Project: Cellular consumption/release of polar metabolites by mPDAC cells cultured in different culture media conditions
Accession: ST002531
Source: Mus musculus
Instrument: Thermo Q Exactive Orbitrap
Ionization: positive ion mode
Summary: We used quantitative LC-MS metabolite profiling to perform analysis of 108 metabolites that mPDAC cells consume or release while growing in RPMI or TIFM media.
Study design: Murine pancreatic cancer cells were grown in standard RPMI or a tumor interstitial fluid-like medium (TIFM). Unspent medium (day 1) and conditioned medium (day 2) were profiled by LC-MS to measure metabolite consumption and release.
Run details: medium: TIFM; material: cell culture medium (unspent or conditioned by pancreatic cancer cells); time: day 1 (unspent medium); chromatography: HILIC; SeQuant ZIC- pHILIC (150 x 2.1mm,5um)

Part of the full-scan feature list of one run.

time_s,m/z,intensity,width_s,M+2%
307,94.786,7.7e4,26,-
309,155.093,9.7e5,14,-
309,231.142,4.7e5,12,-
309,249.108,2.5e5,12,-
309,159.458,1.7e5,12,-
309,586.857,1.3e5,10,-
309,271.388,1.3e5,8,-
309,197.556,1.2e5,16,-
309,99.043,1.2e5,14,-
309,341.256,1.2e5,18,-
309,221.042,1.2e5,18,-
309,256.783,1.1e5,17,-
309,165.625,1.1e5,16,-
309,192.273,1.0e5,18,-
309,211.764,1.0e5,17,-
309,304.301,1.0e5,18,-
309,146.713,9.9e4,14,-
309,152.945,9.7e4,18,-
309,150.226,8.4e4,13,-
309,117.451,8.4e4,31,-
309,179.951,8.3e4,10,-
309,79.115,7.8e4,14,-
309,210.088,7.4e4,94,-
310,118.082,7.7e5,16,-
310,159.516,3.5e5,13,-
310,139.067,2.9e5,13,-
310,89.090,2.3e5,21,-
310,528.272,2.1e5,13,-
310,523.461,1.7e5,16,-
310,159.456,1.5e5,12,-
310,753.795,1.4e5,17,-
310,469.811,1.4e5,18,-
310,353.202,1.3e5,14,-
310,166.091,1.3e5,13,-
310,97.533,1.2e5,12,-
310,232.649,1.0e5,32,-
310,158.611,1.0e5,16,-
310,155.739,1.0e5,5,-
310,506.432,9.2e4,12,-
310,81.207,9.0e4,16,-
310,96.145,7.9e4,13,-
311,114.061,9.7e5,17,-
311,114.073,7.9e5,13,-
311,114.078,7.6e5,12,-
311,228.173,5.8e5,16,-
311,114.082,4.6e5,10,-
311,184.097,2.8e5,21,-
311,336.197,2.7e5,13,-
311,246.115,2.5e5,17,-
311,355.217,1.6e5,21,-
311,294.447,1.4e5,19,-
311,158.030,1.2e5,18,-
311,94.053,1.2e5,30,-
311,168.776,1.1e5,23,-
311,216.327,1.1e5,16,-
311,188.446,1.1e5,21,-
311,115.618,9.3e4,20,-
311,86.420,8.8e4,21,-
311,109.254,8.5e4,18,-
311,264.962,8.1e4,17,-
311,90.042,7.0e4,13,-
312,117.081,6.7e5,14,-
312,114.056,6.4e5,13,-
312,202.108,6.1e5,21,-
312,117.082,5.0e5,8,-
312,424.009,2.7e5,8,-
312,228.145,2.6e5,17,-
312,199.181,2.2e5,24,-
312,342.208,2.2e5,13,-
312,482.406,1.9e5,13,-
312,384.323,1.9e5,57,-
312,826.720,1.5e5,10,-
312,159.573,1.3e5,24,-
312,162.563,9.5e4,17,-
312,98.809,9.4e4,10,-
312,81.562,9.3e4,8,-
312,92.482,9.3e4,20,-
312,93.018,9.0e4,7,-
312,464.177,8.8e4,8,-
312,80.151,8.5e4,16,-
312,71.804,7.8e4,14,-
313,352.199,6.4e5,23,-
313,218.139,1.9e5,18,-
313,499.387,1.3e5,14,-
313,383.218,1.1e5,24,-
313,158.097,8.9e4,32,-
313,125.920,7.7e4,17,-
315,119.090,3.7e5,18,-
315,185.129,2.0e5,8,-
315,251.131,1.4e5,23,-
315,407.266,1.1e5,8,-
315,129.066,1.1e5,32,-
315,100.076,8.2e4,17,-
316,218.176,3.3e5,23,-
316,114.083,1.8e5,6,-
316,177.069,1.6e5,20,-
316,438.380,1.4e5,55,-
317,242.101,8.9e5,16,-
317,114.055,4.1e5,13,-
317,332.186,1.6e5,45,-
317,358.155,1.5e5,10,-
317,416.216,1.2e5,14,-
317,157.170,6.8e4,12,-
317,143.322,4.8e4,11,-
318,335.025,1.1e5,6,-
318,171.139,8.6e4,11,-
318,89.071,8.6e4,35,-
318,133.064,5.8e4,11,-
319,647.460,1.3e5,94,-
321,245.096,7.0e5,18,-
321,325.155,3.0e5,24,-
322,198.088,5.0e5,16,-
322,227.086,1.9e5,13,-
322,135.123,9.7e4,8,-
322,77.038,8.5e4,10,-
322,250.043,8.0e4,6,-
322,328.173,7.9e4,8,-
322,238.200,7.6e4,7,-
322,145.986,7.1e4,26,-
322,283.166,7.0e4,8,-
322,350.419,6.8e4,6,-
322,103.956,5.6e4,10,-
322,90.042,5.2e4,12,-
323,166.076,3.3e5,17,-
323,153.142,2.9e5,16,-
323,310.311,1.9e5,68,-
323,158.118,1.8e5,14,-
323,385.198,1.8e5,8,-
323,120.076,1.4e5,6,-
323,392.289,1.0e5,24,-
323,424.364,8.8e4,10,-
323,330.203,7.5e4,25,-
323,548.298,6.5e4,13,-
323,75.805,4.0e4,11,-
324,166.074,2.4e5,17,-
324,77.039,1.8e5,10,-
324,424.050,1.5e5,6,-
324,155.107,1.3e5,24,-
324,135.076,1.2e5,13,-
324,79.054,1.0e5,16,-
324,309.135,9.7e4,14,-
324,279.160,8.7e4,31,-
324,256.176,8.2e4,24,-
324,865.330,8.0e4,8,-
324,271.361,7.2e4,11,-
324,314.180,6.4e4,8,-
324,264.965,4.8e4,19,-
325,131.050,6.3e5,17,-
325,103.054,3.9e5,10,-
325,410.175,3.0e5,8,-
325,166.072,2.8e5,10,-
325,166.104,2.7e5,7,-
325,91.054,2.2e5,7,-
325,315.159,2.0e5,16,-
325,244.064,1.5e5,22,-
325,189.124,1.2e5,31,-
325,553.856,1.2e5,6,-
325,172.153,7.7e4,32,-
325,168.077,7.3e4,29,-
325,271.389,6.9e4,6,-
325,74.213,6.8e4,7,-
325,164.137,6.3e4,11,-
325,85.175,6.0e4,13,-
325,161.108,5.7e4,12,-
325,90.458,4.9e4,17,-
325,117.066,4.6e4,11,-
326,190.087,7.3e5,16,-
326,149.060,5.9e5,17,-
326,118.065,5.5e5,10,-
326,131.092,3.1e5,18,-
326,137.083,1.6e5,14,-
326,212.084,1.5e5,8,-
326,172.076,1.4e5,14,-
326,449.011,1.3e5,11,-
326,340.349,7.5e4,17,-
326,556.364,7.5e4,8,-
326,301.951,6.8e4,11,-
326,468.390,6.7e4,25,-
326,107.608,6.0e4,18,-
326,192.139,5.5e4,11,-
326,75.487,4.2e4,10,-
328,404.219,1.0e6,14,-
328,128.108,5.2e5,16,-
328,210.051,2.5e5,19,-
328,174.113,2.1e5,17,-
328,245.078,1.8e5,11,-
328,331.166,1.7e5,8,-
328,371.033,1.4e5,19,-
328,146.118,1.1e5,16,-
328,171.077,1.0e5,22,-
328,198.113,1.0e5,31,-
328,240.171,9.5e4,25,-
328,174.076,8.9e4,11,-
328,158.082,8.8e4,31,-
328,246.171,8.6e4,29,-
328,224.287,8.5e4,8,-
328,784.876,7.5e4,13,-
328,108.151,5.6e4,14,-
328,360.171,5.6e4,6,-
328,469.817,5.2e4,11,-
328,115.977,4.5e4,11,-
329,167.084,6.2e5,14,-
329,132.066,5.2e5,16,-
329,144.081,4.6e5,16,-
329,454.121,1.8e5,12,-
329,145.098,1.4e5,20,-
329,335.045,1.3e5,8,-
329,176.093,1.2e5,24,-
329,107.050,1.1e5,8,-
329,822.687,8.5e4,14,-
329,263.136,8.1e4,17,-
329,142.087,8.0e4,20,-
329,159.510,7.7e4,17,-
329,138.066,7.7e4,20,-
329,209.154,6.7e4,14,-
329,506.438,6.6e4,13,-
329,268.105,6.6e4,17,-
329,188.463,6.5e4,8,-
329,88.810,5.4e4,18,-
329,72.699,4.5e4,12,-
330,377.175,5.4e5,12,-
330,241.155,5.2e5,406,-
330,166.067,4.9e5,7,-
330,166.109,3.9e5,6,-
330,503.422,2.6e5,16,-
330,193.134,2.4e5,74,-
330,342.203,1.6e5,16,-
330,504.426,1.4e5,5,-
330,191.090,1.2e5,16,-
330,247.141,9.9e4,14,-
330,188.129,9.2e4,18,-
330,148.076,8.6e4,16,-
330,136.097,8.2e4,14,-
330,332.170,7.3e4,8,-
330,149.024,7.2e4,17,-
330,250.988,7.0e4,32,-
330,156.102,6.8e4,13,-
330,115.018,4.3e4,10,-
331,234.078,6.0e5,18,-
331,166.064,2.6e5,13,-
331,306.182,1.6e5,22,-
331,290.270,1.3e5,65,-
331,166.029,1.3e5,18,-
331,121.078,6.9e4,14,-
331,85.261,6.2e4,27,-
331,138.021,6.1e4,7,-
331,98.809,6.1e4,8,-
331,221.041,6.0e4,11,-
331,388.255,5.9e4,11,-
331,354.190,5.8e4,10,-
331,326.197,5.1e4,12,-
332,165.076,3.1e5,18,-
332,289.042,2.1e5,23,-
332,237.137,1.8e5,18,-
332,214.100,1.5e5,16,-
332,168.069,1.4e5,26,-
332,310.238,9.6e4,12,-
332,200.129,8.3e4,18,-
332,175.109,6.0e4,8,-
332,167.099,5.9e4,8,-
334,90.055,8.7e4,25,-
334,213.124,7.7e4,26,-
334,255.207,4.8e4,7,-
334,297.218,4.7e4,12,-
335,166.107,4.5e5,19,-
335,335.026,9.2e4,6,-
335,201.088,7.8e4,28,-
335,79.115,4.5e4,12,-
335,144.102,4.5e4,10,-
335,192.160,4.1e4,7,-
336,187.058,1.2e5,14,-
336,302.148,6.3e4,13,-
336,224.270,4.4e4,8,-
337,146.082,1.2e5,13,-
337,424.018,9.5e4,11,-
337,142.134,7.4e4,6,-
338,189.074,3.2e5,17,-
338,145.118,2.6e5,19,-
338,313.177,2.2e5,42,-
338,192.144,1.7e5,14,-
338,184.118,1.5e5,14,-
338,177.125,8.4e4,13,-
338,174.150,7.5e4,10,-
338,315.167,7.1e4,14,-
338,177.069,5.8e4,7,-
338,512.417,4.5e4,6,-
340,261.122,2.8e5,31,-
340,233.112,2.4e5,11,-
340,344.229,7.2e4,12,-
340,405.201,5.6e4,8,-
341,225.124,9.0e4,33,-
341,210.113,5.5e4,6,-
342,294.156,1.3e5,16,-
343,230.140,1.3e5,31,-
343,322.911,8.1e4,7,-
343,332.151,7.6e4,5,-
343,276.145,7.5e4,14,-
344,211.130,7.7e5,18,-
344,274.142,4.5e5,20,-
344,185.093,2.4e5,25,-
344,354.337,1.3e5,8,-
344,212.150,1.1e5,7,-
346,191.112,3.2e5,39,-
346,307.142,2.5e5,17,-
346,125.920,1.0e5,5,-
347,216.135,2.1e5,10,-
347,223.158,1.4e5,13,-
347,168.123,1.2e5,6,-
348,523.462,1.5e5,10,-
348,320.109,1.5e5,8,-
349,137.063,9.5e5,4,-
349,189.089,2.6e5,17,-
349,205.072,2.4e5,18,-
349,360.179,1.3e5,17,-
349,119.963,1.1e5,7,-
349,74.224,8.7e4,7,-
350,160.025,4.0e5,17,-
350,474.381,3.3e5,19,-
350,274.082,3.2e5,13,-
350,173.137,1.8e5,12,-
350,115.977,1.4e5,11,-
350,134.117,1.4e5,7,-
352,137.060,1.0e6,7,-
352,253.124,3.7e5,15,-
352,286.125,2.0e5,13,-
352,211.764,1.8e5,33,-
352,92.482,1.8e5,33,-
352,90.092,1.7e5,10,-
352,130.864,1.5e5,14,-
352,98.786,1.3e5,8,-
352,301.950,1.2e5,12,-
352,121.901,1.2e5,8,-
353,119.035,4.9e5,10,-
353,131.163,4.2e5,25,-
353,245.127,3.8e5,18,-
353,668.136,2.7e5,7,-
353,85.197,1.7e5,17,-
353,107.608,1.6e5,30,-
353,85.202,1.5e5,12,-
353,74.215,1.4e5,17,-
353,172.097,1.4e5,12,-
353,173.115,1.3e5,24,-
353,81.207,1.1e5,26,-
353,82.048,1.1e5,17,-
353,74.200,1.1e5,7,-
353,74.220,1.0e5,8,-
353,85.227,9.0e4,12,-
354,300.084,6.4e5,15,-
354,143.060,4.3e5,18,-
354,424.017,4.2e5,7,-
354,212.140,3.7e5,88,-
354,523.467,2.9e5,10,-
354,865.309,2.8e5,11,-
354,160.062,2.1e5,15,-
354,469.811,2.0e5,21,-
354,144.157,1.8e5,34,-
354,237.909,1.7e5,19,-
354,155.740,1.7e5,13,-
354,74.225,1.6e5,25,-
354,165.626,1.5e5,10,-
354,86.420,1.5e5,40,-
354,102.889,1.4e5,18,-
354,201.052,1.4e5,10,-
354,109.254,1.3e5,17,-
354,74.540,1.3e5,7,-
354,74.229,1.2e5,17,-
354,72.399,1.2e5,13,-
354,71.804,1.1e5,14,-
354,88.810,1.0e5,12,-
355,168.088,3.1e5,15,-
355,307.152,2.9e5,15,-
355,159.461,2.4e5,14,-
355,369.154,2.1e5,12,-
355,232.648,2.1e5,19,-
355,296.063,2.1e5,14,-
355,198.099,2.1e5,17,-
355,119.329,1.8e5,27,-
355,177.000,1.8e5,11,-
355,115.969,1.8e5,21,-
355,176.484,1.8e5,31,-
355,245.196,1.7e5,30,-
355,90.043,1.5e5,30,-
355,86.032,1.4e5,23,-
355,78.100,1.2e5,12,-
355,72.699,1.1e5,15,-
356,137.029,9.3e5,14,-
356,137.056,8.3e5,17,-
356,159.090,4.0e5,18,-
356,335.025,3.9e5,6,-
356,141.060,3.7e5,8,-
356,311.041,3.1e5,13,-
356,241.107,2.0e5,15,-
356,662.519,2.0e5,7,-
356,92.483,1.8e5,21,-
356,152.946,1.8e5,24,-
356,226.181,1.8e5,21,-
356,97.533,1.6e5,10,-
356,287.221,1.5e5,31,-
356,88.788,1.4e5,24,-
356,89.217,1.4e5,14,-
